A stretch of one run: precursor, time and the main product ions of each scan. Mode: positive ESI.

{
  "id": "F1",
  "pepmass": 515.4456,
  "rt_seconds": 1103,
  "masses": [469.353, 512.379, 217.103, 227.098, 480.076, 511.826, 202.100, 454.168, 338.004, 173.078],
  "heights": [100, 82, 77, 76, 73, 73, 72, 71, 67, 65]
}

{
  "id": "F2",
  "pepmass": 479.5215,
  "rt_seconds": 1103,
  "masses": [461.430, 321.327, 421.362, 461.240, 225.144, 441.305, 406.369, 462.253, 396.322, 422.369],
  "heights": [100, 67, 48, 44, 31, 26, 23, 23, 22, 22]
}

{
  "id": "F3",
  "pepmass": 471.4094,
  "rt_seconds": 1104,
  "masses": [156.132, 469.354, 469.305, 238.007, 414.137, 469.253, 212.184, 165.979, 177.107, 363.262],
  "heights": [100, 89, 87, 84, 84, 82, 80, 78, 76, 76]
}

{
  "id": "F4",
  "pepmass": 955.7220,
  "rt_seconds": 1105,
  "masses": [887.570, 888.570, 909.559, 645.336, 909.505, 953.841, 685.329, 889.573, 195.100, 450.966],
  "heights": [100, 36, 22, 18, 13, 11, 10, 10, 9, 9]
}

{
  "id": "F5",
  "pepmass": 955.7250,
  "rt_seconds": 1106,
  "masses": [887.571, 888.581, 910.564, 909.557, 952.813, 890.596, 226.888, 408.316, 889.650, 863.887],
  "heights": [100, 50, 10, 8, 8, 8, 7, 7, 7, 7]
}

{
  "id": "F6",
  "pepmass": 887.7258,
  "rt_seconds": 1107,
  "masses": [387.278, 880.367, 499.389, 871.720, 248.154, 688.639, 459.348, 650.387, 503.427, 330.997],
  "heights": [100, 90, 86, 84, 73, 73, 72, 71, 68, 67]
}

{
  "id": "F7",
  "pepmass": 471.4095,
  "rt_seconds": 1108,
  "masses": [217.103, 254.259, 408.302, 173.070, 420.818, 339.267, 403.015, 337.141, 434.266, 243.119],
  "heights": [100, 64, 57, 56, 56, 50, 50, 49, 49, 48]
}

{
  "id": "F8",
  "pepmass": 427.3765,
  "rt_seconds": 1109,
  "masses": [340.232, 409.359, 385.286, 308.194, 105.075, 193.026, 316.265, 425.320, 238.103, 281.852],
  "heights": [100, 97, 83, 81, 79, 79, 76, 76, 74, 74]
}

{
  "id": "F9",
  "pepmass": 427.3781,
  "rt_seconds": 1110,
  "masses": [425.267, 181.955, 382.323, 173.055, 367.371, 314.049, 345.653, 393.032, 137.133, 366.687],
  "heights": [100, 86, 86, 78, 73, 72, 72, 72, 67, 63]
}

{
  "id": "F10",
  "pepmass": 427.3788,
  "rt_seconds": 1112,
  "masses": [425.209, 297.263, 254.254, 137.819, 257.280, 361.966, 320.388, 198.113, 260.974, 290.118],
  "heights": [100, 67, 64, 59, 59, 59, 58, 57, 54, 54]
}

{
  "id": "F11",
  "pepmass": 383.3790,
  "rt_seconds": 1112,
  "masses": [207.210, 367.328, 381.276, 257.083, 127.039, 131.054, 259.802, 273.029, 369.268, 151.059],
  "heights": [100, 92, 87, 83, 75, 70, 70, 70, 69, 63]
}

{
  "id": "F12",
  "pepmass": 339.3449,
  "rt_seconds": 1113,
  "masses": [311.155, 337.099, 337.163, 184.101, 330.379, 321.119, 337.224],
  "heights": [100, 78, 70, 63, 62, 58, 42]
}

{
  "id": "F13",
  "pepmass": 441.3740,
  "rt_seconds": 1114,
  "masses": [439.356, 438.233, 439.235, 293.149, 389.214, 271.223, 439.280, 107.028, 438.039, 151.020],
  "heights": [100, 88, 60, 58, 56, 55, 54, 52, 51, 49]
}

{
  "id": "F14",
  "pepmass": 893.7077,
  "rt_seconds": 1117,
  "masses": [889.573, 890.577, 888.566, 891.595, 759.451, 173.078, 553.249, 701.445, 889.810, 853.045],
  "heights": [100, 51, 9, 8, 6, 6, 6, 6, 6, 6]
}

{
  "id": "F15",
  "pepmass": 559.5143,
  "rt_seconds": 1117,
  "masses": [173.078, 557.484, 217.097, 557.527, 523.328, 557.420, 557.010, 174.080, 445.216, 530.423],
  "heights": [100, 80, 51, 38, 38, 38, 36, 35, 34, 34]
}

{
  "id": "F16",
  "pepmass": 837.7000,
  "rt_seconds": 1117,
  "masses": [173.079, 251.175, 834.769, 455.305, 797.821, 777.723, 217.100, 179.108, 363.262, 108.972],
  "heights": [100, 91, 88, 71, 61, 56, 55, 53, 51, 49]
}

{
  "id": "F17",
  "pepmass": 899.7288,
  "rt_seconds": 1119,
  "masses": [896.817, 645.341, 513.288, 273.022, 394.320, 286.233, 519.426, 462.775, 513.345, 189.018],
  "heights": [100, 78, 68, 63, 63, 62, 60, 58, 58, 57]
}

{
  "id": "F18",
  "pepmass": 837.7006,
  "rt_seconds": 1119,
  "masses": [408.310, 455.277, 455.315, 173.077, 409.309, 221.173, 222.178, 250.177, 266.176, 580.480],
  "heights": [100, 94, 85, 75, 75, 54, 54, 53, 50, 42]
}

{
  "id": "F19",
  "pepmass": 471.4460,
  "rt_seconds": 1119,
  "masses": [469.331, 469.085, 413.194, 124.077, 371.206, 447.823, 175.005, 204.244, 239.123, 244.141],
  "heights": [100, 55, 36, 35, 34, 33, 32, 32, 32, 32]
}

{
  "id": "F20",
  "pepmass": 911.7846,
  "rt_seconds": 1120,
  "masses": [529.402, 530.404, 531.409, 909.786, 909.657, 309.128, 519.338, 348.842, 895.560, 84.086],
  "heights": [100, 60, 32, 29, 26, 21, 15, 15, 15, 15]
}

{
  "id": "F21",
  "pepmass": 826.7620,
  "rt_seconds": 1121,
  "masses": [250.175, 441.296, 408.306, 221.174, 409.308, 442.298, 222.179, 362.300, 249.168, 220.167],
  "heights": [100, 87, 85, 55, 32, 31, 30, 28, 27, 25]
}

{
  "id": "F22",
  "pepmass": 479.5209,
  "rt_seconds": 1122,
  "masses": [441.291, 461.426, 462.430, 461.259, 125.104, 175.103, 321.327, 322.322, 463.414, 461.762],
  "heights": [100, 89, 77, 54, 45, 39, 39, 36, 35, 32]
}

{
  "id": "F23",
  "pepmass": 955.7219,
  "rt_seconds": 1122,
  "masses": [887.572, 888.571, 953.670, 890.568, 646.354, 909.651, 953.848, 685.336, 909.539, 889.567],
  "heights": [100, 65, 27, 14, 13, 12, 12, 11, 11, 11]
}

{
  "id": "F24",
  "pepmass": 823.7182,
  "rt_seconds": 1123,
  "masses": [441.309, 251.178, 408.309, 192.128, 172.129, 821.583, 622.224, 383.296, 819.620, 134.921],
  "heights": [100, 99, 79, 70, 67, 66, 65, 63, 61, 58]
}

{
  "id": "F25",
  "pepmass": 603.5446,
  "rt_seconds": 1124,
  "masses": [173.078, 186.118, 601.461, 601.399, 206.134, 234.185, 229.199, 420.221, 572.809, 185.080],
  "heights": [100, 70, 47, 46, 42, 39, 36, 36, 34, 33]
}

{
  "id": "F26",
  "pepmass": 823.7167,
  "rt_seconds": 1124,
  "masses": [236.165, 217.108, 763.453, 436.335, 177.121, 269.946, 174.025, 343.241, 441.297, 661.467],
  "heights": [100, 87, 74, 72, 68, 67, 64, 64, 64, 64]
}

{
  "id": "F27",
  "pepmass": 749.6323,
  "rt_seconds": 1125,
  "masses": [747.445, 226.942, 189.136, 559.371, 141.133, 343.367, 471.261, 747.127, 349.173, 496.307],
  "heights": [100, 89, 81, 75, 74, 74, 71, 71, 67, 65]
}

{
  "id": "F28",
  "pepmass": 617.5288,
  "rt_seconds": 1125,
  "masses": [142.109, 217.100, 475.244, 615.455, 615.516, 217.039, 530.381, 402.659, 315.158, 173.076],
  "heights": [100, 88, 88, 85, 85, 77, 77, 70, 68, 67]
}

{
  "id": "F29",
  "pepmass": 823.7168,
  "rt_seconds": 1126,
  "masses": [821.587, 284.049, 281.198, 481.372, 222.152, 558.477, 820.521, 804.885, 719.753, 692.378],
  "heights": [100, 93, 92, 81, 78, 78, 78, 76, 75, 73]
}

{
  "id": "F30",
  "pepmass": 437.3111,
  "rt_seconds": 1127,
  "masses": [421.371, 340.375, 437.314, 319.302, 338.231, 435.279, 169.111, 381.336, 194.875, 358.141],
  "heights": [100, 72, 72, 63, 57, 57, 49, 47, 46, 46]
}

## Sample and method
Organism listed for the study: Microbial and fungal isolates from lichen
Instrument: maXis
Material: agar culture extract
Dataset: Lichen isolates
Repository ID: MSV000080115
